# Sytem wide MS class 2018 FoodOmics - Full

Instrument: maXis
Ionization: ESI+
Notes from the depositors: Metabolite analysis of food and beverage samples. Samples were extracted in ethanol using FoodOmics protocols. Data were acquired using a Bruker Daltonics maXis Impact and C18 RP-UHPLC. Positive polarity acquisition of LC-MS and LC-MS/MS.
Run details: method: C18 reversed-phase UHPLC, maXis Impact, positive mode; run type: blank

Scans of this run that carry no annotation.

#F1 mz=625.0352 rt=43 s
LARGE	622.0290	623.0319
SMALL	393.9699	455.9887	475.9930	477.9898	540.0063	558.0161

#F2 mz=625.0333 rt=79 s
LARGE	622.0291	623.0323
SMALL	393.9707	455.9871	475.9933	477.9886	540.0059	558.0165

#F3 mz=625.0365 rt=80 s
LARGE	622.0286	623.0320
SMALL	455.9870	475.9936	477.9904	540.0067	558.0170

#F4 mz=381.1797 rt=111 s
LARGE	147.0305	165.0436	187.0617	205.0746	223.0848	233.0686	251.0800
SMALL	129.0205	233.0259	234.0733

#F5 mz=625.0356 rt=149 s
LARGE	622.0286	623.0314
SMALL	393.9697	475.9937	477.9881	540.0052	558.0157

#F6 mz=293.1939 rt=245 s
LARGE	72.0814	194.0845	212.0958	230.1061	248.1165
SMALL	175.0636	193.1228	202.1277	231.1097	257.1169

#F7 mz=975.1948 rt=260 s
LARGE	355.0448	356.0475
SMALL	311.0803	333.0631	357.0434	661.1027

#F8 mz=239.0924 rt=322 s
LARGE	136.1113	148.0754	178.1225
SMALL	109.0644	119.0841	121.0864	137.0957	137.1158	149.0814	179.1234

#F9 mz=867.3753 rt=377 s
LARGE	453.1687	454.1707
SMALL	437.1960	455.1688	456.1653

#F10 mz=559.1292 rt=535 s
LARGE	559.1310
SMALL	128.9545

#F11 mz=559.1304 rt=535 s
LARGE	559.1312
SMALL	226.9469

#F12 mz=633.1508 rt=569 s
LARGE	633.1501
SMALL	223.0627	329.2455

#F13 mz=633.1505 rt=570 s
LARGE	633.1491

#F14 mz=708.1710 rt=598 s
LARGE	200.9515	708.1693
SMALL	336.9245

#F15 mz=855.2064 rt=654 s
LARGE	855.2073
SMALL	158.9634	216.9240	218.9216	223.0627	226.9450	301.0653	355.0655	356.0726	357.0720

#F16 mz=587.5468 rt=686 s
LARGE	585.4495	587.5484
SMALL	158.9637	529.3880

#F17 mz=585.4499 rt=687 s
LARGE	585.4486
SMALL	530.3871	583.3878

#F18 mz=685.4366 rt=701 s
LARGE	685.4367
SMALL	685.2968

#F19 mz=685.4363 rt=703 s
LARGE	685.4357

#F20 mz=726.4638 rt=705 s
LARGE	685.4360	686.4393
SMALL	687.4459

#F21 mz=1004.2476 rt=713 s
LARGE	1004.2474
SMALL	355.0702	358.0782

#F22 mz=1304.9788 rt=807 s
LARGE	701.9625	703.9595
SMALL	264.8741	622.0276	702.9583	704.9594	705.9809	711.9529	713.9606	1304.9857

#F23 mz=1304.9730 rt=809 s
LARGE	701.9594	703.9595
SMALL	622.0306	683.9365	702.9675	704.9627	705.9966	711.9506	713.9579	1304.9736

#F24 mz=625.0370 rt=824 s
LARGE	622.0289	623.0316
SMALL	475.9926	477.9892	540.0054	558.0159

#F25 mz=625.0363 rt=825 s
LARGE	622.0287	623.0318
SMALL	393.9708	475.9942	477.9903	540.0061	558.0164
